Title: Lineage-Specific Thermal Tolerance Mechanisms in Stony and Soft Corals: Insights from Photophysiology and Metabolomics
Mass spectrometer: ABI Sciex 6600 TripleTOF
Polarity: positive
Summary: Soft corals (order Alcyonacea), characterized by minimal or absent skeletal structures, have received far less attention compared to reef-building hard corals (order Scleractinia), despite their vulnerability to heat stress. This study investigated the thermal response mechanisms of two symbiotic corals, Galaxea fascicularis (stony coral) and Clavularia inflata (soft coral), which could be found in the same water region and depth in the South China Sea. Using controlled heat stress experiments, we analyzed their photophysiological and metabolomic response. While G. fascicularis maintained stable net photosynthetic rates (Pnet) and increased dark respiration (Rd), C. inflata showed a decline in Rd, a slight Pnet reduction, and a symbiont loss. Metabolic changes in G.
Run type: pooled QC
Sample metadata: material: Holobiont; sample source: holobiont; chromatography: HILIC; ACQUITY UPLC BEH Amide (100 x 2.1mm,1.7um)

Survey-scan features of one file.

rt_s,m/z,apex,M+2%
17,125.082,1.5e7,-
19,776.228,3.6e6,96
19,780.222,1.9e6,-
19,858.182,1.7e6,-
19,774.232,1.6e6,-
22,832.326,1.5e7,-
22,943.357,1.0e7,-
22,957.373,6.1e6,-
22,630.241,4.7e6,-
22,913.347,4.0e6,-
22,488.166,2.8e6,-
22,237.087,2.6e6,-
22,813.294,1.9e6,-
22,697.257,1.5e7,-
22,430.101,1.5e7,-
22,836.320,1.1e7,-
22,423.188,1.0e7,-
22,414.127,9.2e6,-
22,636.252,8.7e6,-
22,509.188,8.2e6,-
22,760.269,6.9e6,-
22,364.114,6.6e6,-
22,729.262,6.2e6,-
22,707.282,5.8e6,-
22,464.166,5.8e6,-
22,711.272,5.6e6,-
22,604.215,5.1e6,-
22,1044.368,4.6e6,-
22,518.225,4.5e6,-
22,747.286,4.4e6,-
22,342.119,4.3e6,-
22,490.194,4.1e6,-
22,525.139,3.9e6,-
22,1058.384,3.9e6,-
22,573.231,3.6e6,-
22,1000.341,3.4e6,-
22,523.204,3.4e6,-
22,434.168,3.3e6,-
22,761.302,3.1e6,-
22,346.103,3.0e6,-
22,689.280,2.6e6,-
22,505.193,2.5e6,-
22,534.220,2.3e6,-
22,436.171,2.0e6,-
22,509.164,1.9e6,-
22,569.229,1.8e6,-
22,885.315,1.7e6,-
22,587.198,1.3e6,-
23,914.304,1.4e7,21
23,928.320,1.3e7,-
23,1028.374,1.0e7,-
23,622.237,1.0e7,-
23,443.178,6.9e6,-
23,1042.389,6.6e6,-
23,1014.357,4.9e6,-
23,381.141,4.6e6,-
23,378.130,4.2e6,-
23,376.162,3.9e6,-
23,427.183,3.3e6,-
23,900.288,3.2e6,-
23,896.333,3.2e6,-
23,613.213,2.3e6,-
23,608.257,2.1e6,-
23,221.056,1.3e6,-
23,564.231,1.5e7,-
23,919.318,1.5e7,16
23,889.309,1.5e7,17
23,875.293,9.0e6,-
23,422.156,4.1e6,-
23,843.305,3.9e6,-
23,674.237,3.3e6,-
23,741.276,1.9e6,-
24,616.225,1.3e7,-
24,425.167,1.2e7,-
24,554.150,1.1e7,-
24,668.221,1.0e7,-
24,71.804,7.6e6,-
24,775.241,7.3e6,-
24,757.268,6.5e6,29
24,499.123,5.8e6,-
24,532.168,5.6e6,-
24,570.124,5.1e6,-
24,657.225,5.1e6,-
24,720.271,4.9e6,-
24,923.403,4.8e6,-
24,511.206,4.0e6,-
24,643.209,3.9e6,-
24,687.236,3.4e6,-
24,640.190,3.3e6,-
24,703.298,3.1e6,-
24,701.251,2.9e6,-
24,606.241,2.6e6,-
24,721.263,2.2e6,-
24,696.237,2.1e6,-
24,460.135,1.6e6,-
24,585.159,1.5e6,-
25,542.199,1.4e7,-
25,483.149,8.4e6,-
25,516.173,7.5e6,-
25,581.209,7.4e6,-
25,465.150,6.9e6,-
25,563.200,6.8e6,-
25,478.146,6.2e6,-
25,497.188,6.0e6,-
25,445.076,5.4e6,-
25,602.209,5.0e6,-
25,723.360,4.0e6,-
25,798.355,3.9e6,-
25,429.102,3.7e6,-
25,732.236,3.7e6,-
25,527.287,3.5e6,-
25,610.200,3.5e6,-
25,453.162,3.4e6,-
25,574.215,3.3e6,-
25,406.160,3.0e6,-
25,500.188,2.7e6,-
25,467.177,2.6e6,-
25,835.377,2.3e6,-
25,845.316,1.8e6,-
25,522.219,1.6e7,-
25,543.170,1.4e7,-
25,621.205,1.1e7,-
25,605.209,9.5e6,-
25,540.193,9.2e6,-
25,489.163,9.0e6,-
25,410.131,8.9e6,-
25,559.144,8.7e6,-
25,481.193,8.7e6,-
25,399.151,8.4e6,-
25,73.801,8.0e6,-
25,514.167,7.7e6,-
25,584.221,7.6e6,-
25,522.138,7.4e6,-
25,429.162,7.2e6,-
25,477.162,6.9e6,-
25,395.109,5.9e6,-
25,787.278,5.5e6,-
25,618.205,5.4e6,-
25,746.252,5.3e6,-
25,736.231,4.8e6,-
25,561.182,4.5e6,-
25,730.260,4.4e6,-
25,86.476,3.8e6,-
25,773.259,3.8e6,-
25,894.325,3.8e6,-
25,492.209,3.4e6,-
25,657.350,3.3e6,-
25,523.243,3.2e6,-
25,739.356,3.0e6,-
25,631.225,2.8e6,-
25,486.172,2.2e6,-
25,369.067,2.1e6,-
25,723.271,1.9e6,-
25,740.238,1.9e6,-
25,801.293,1.7e6,-
26,493.159,7.7e6,-
26,477.198,6.3e6,-
26,543.229,6.2e6,-
26,529.166,4.5e6,-
26,575.198,4.0e6,-
26,652.323,3.9e6,-
26,627.203,3.8e6,-
26,435.151,3.7e6,-
26,88.033,3.4e6,-
26,604.183,3.0e6,-
26,496.281,2.9e6,-
26,725.214,2.3e6,-
26,483.209,2.1e6,-
26,614.216,2.1e6,-
26,869.326,1.8e6,-
26,567.194,1.6e6,-
27,676.246,1.2e7,-
27,494.178,7.8e6,-
27,529.214,7.4e6,-
27,619.225,7.1e6,-
27,1026.395,5.6e6,-
27,154.014,4.4e6,-
27,744.274,4.2e6,-
27,857.322,4.1e6,-
27,1012.378,3.5e6,-
27,72.581,3.3e6,-
27,716.244,2.8e6,-
27,482.177,1.4e7,-
27,648.214,1.0e7,-
27,382.124,9.8e6,-
27,589.215,8.7e6,-
27,432.177,6.2e6,-
27,426.151,5.0e6,-
27,480.161,4.8e6,-
27,407.120,4.7e6,-
27,436.135,4.4e6,-
27,607.189,3.9e6,-
27,746.289,3.8e6,-
27,74.139,3.8e6,-
27,1015.377,3.7e6,-
27,214.071,3.6e6,-
27,873.311,3.4e6,-
27,449.167,3.1e6,-
27,598.224,3.0e6,-
27,623.259,2.9e6,-
27,168.029,2.2e6,-
27,71.024,1.8e6,-
28,748.267,1.2e7,-
28,1072.399,6.1e6,-
28,585.281,5.9e6,-
28,623.220,5.8e6,-
28,769.277,4.5e6,-
28,580.304,4.3e6,-
28,1001.363,4.0e6,-
28,228.087,3.2e6,-
28,862.298,2.8e6,-
28,1158.437,2.6e6,-
29,690.262,1.5e7,-
29,832.339,1.2e7,-
29,706.257,1.0e7,-
29,737.251,9.9e6,-
29,877.317,8.3e6,-
29,817.289,6.7e6,-
29,721.304,5.5e6,-
29,418.161,5.1e6,-
29,1086.415,4.4e6,-
29,450.151,3.9e6,-
29,86.256,3.4e6,-
29,712.245,3.3e6,-
29,692.318,2.7e6,-
29,536.276,2.4e6,-
29,429.373,1.4e7,-
29,603.170,1.2e7,-
29,1033.388,1.0e7,-
29,552.230,1.0e7,-
29,577.225,9.6e6,-
29,457.193,8.4e6,-
29,844.285,6.9e6,-
29,858.300,5.9e6,-
29,912.419,3.4e6,-
30,931.354,1.3e7,-
31,892.343,9.9e6,-
31,72.694,2.8e6,-
31,433.181,1.5e7,-
31,729.359,1.4e7,-
31,784.296,1.3e7,-
31,644.354,1.2e7,-
31,576.216,1.2e7,-
31,787.365,1.0e7,-
31,432.140,6.3e6,-
31,592.190,5.4e6,-
31,535.281,4.1e6,-
31,490.182,4.0e6,-
31,819.292,3.5e6,-
32,670.281,1.3e7,-
32,618.328,1.2e7,-
32,76.252,1.1e7,-
32,74.695,9.4e6,-
32,501.296,8.5e6,-
32,464.167,7.0e6,-
32,425.175,6.9e6,-
32,597.317,6.7e6,-
32,558.306,4.1e6,-
32,434.156,4.0e6,-
33,453.127,1.5e7,-
33,187.014,1.5e7,-
33,467.142,1.1e7,-
33,397.147,8.6e6,-
33,505.291,8.0e6,-
33,282.097,7.2e6,-
33,338.123,6.4e6,-
33,219.076,6.2e6,-
33,205.061,5.7e6,-
33,310.092,5.6e6,-
33,231.040,5.1e6,-
33,295.129,4.6e6,-
33,418.124,4.0e6,-
33,628.271,1.4e7,-
33,198.076,1.1e7,-
33,759.370,1.1e7,-
33,428.243,1.0e7,-
33,227.074,1.0e7,-
33,739.303,9.6e6,-
33,685.333,7.1e6,-
33,787.302,5.4e6,-
34,584.245,1.4e7,-
34,725.287,1.1e7,-
34,583.414,1.1e7,-
34,538.203,1.0e7,-
34,626.256,9.4e6,-
34,649.240,9.4e6,-
34,662.258,9.1e6,-
34,410.232,9.0e6,-
34,514.204,7.5e6,-
34,436.212,7.0e6,-
34,558.193,6.9e6,-
34,568.214,6.8e6,-
34,225.164,6.4e6,-
34,159.117,6.0e6,-
34,253.195,5.0e6,-
34,280.263,4.7e6,-
34,169.101,4.5e6,-
34,241.071,4.0e6,-
35,472.192,1.4e7,-
35,361.139,1.3e7,-
35,524.188,1.3e7,-
35,152.034,1.2e7,-
35,171.065,1.2e7,-
35,273.097,1.1e7,-
35,279.174,9.9e6,-
35,251.179,9.2e6,-
35,582.406,8.7e6,-
35,514.292,8.0e6,-
35,185.081,7.8e6,-
35,142.050,7.5e6,-
35,466.182,7.3e6,-
35,156.066,7.2e6,-
35,582.230,7.2e6,-
35,441.186,6.5e6,-
35,510.172,5.4e6,-
35,183.117,4.9e6,-
35,274.128,4.3e6,-
35,157.050,4.1e6,-
35,173.133,3.9e6,-
35,423.176,1.6e7,-
35,499.192,1.5e7,-
35,244.081,1.5e7,-
35,260.113,1.5e7,-
35,459.197,1.5e7,-
35,586.224,1.4e7,-
35,377.134,1.3e7,-
35,194.045,1.3e7,-
35,299.201,1.2e7,-
35,531.183,1.1e7,-
35,216.087,1.0e7,-
35,299.124,7.5e6,-
35,694.243,7.4e6,-
35,143.082,6.7e6,-
35,73.138,6.7e6,-
35,245.102,6.0e6,-
35,171.117,4.7e6,-
35,200.055,4.0e6,-
36,312.106,1.3e7,-
36,214.071,1.2e7,-
36,471.198,1.0e7,-
36,326.122,9.3e6,-
36,269.226,9.1e6,-
36,769.278,9.1e6,-
36,170.045,7.0e6,-
36,590.198,6.1e6,-
36,680.227,5.3e6,-
36,512.265,3.6e6,-
36,624.240,3.1e6,-
37,425.342,1.6e7,-
37,571.262,1.4e7,-
37,578.174,1.2e7,-
37,450.187,1.1e7,-
37,440.166,8.4e6,-
37,200.092,4.7e6,-
37,464.204,1.5e7,-
37,387.180,1.3e7,-
37,402.187,1.2e7,-
37,765.283,1.2e7,-
37,434.156,1.1e7,-
37,251.066,1.1e7,-
37,460.230,1.0e7,-
37,358.103,6.7e6,-
38,579.302,1.5e7,-
38,189.029,1.5e7,-
38,166.014,1.3e7,-
38,294.097,1.2e7,-
38,249.087,1.2e7,-
38,245.056,1.1e7,-
38,479.166,8.7e6,-
38,525.220,7.4e6,-
38,347.145,4.3e6,-
39,231.040,1.6e7,-
39,355.114,1.5e7,-
39,350.135,1.4e7,-
39,187.014,1.4e7,-
39,429.150,1.3e7,-
39,203.045,1.2e7,-
39,291.061,1.2e7,-
39,518.206,1.2e7,-
39,487.157,1.2e7,-
39,261.087,1.1e7,-
39,173.035,1.1e7,-
39,468.161,1.1e7,-
39,205.061,1.1e7,-
39,396.140,8.7e6,-
39,364.150,8.5e6,-
39,217.061,8.5e6,-
39,443.166,8.1e6,-
39,599.228,8.0e6,-
39,91.054,7.7e6,-
39,467.166,7.4e6,-
39,539.235,7.1e6,-
39,614.220,5.7e6,-
39,119.086,5.4e6,-
39,466.182,5.3e6,-
39,500.194,4.8e6,-
39,203.179,4.7e6,-
39,118.065,3.1e6,-
39,510.248,1.5e7,-
39,253.082,1.5e7,-
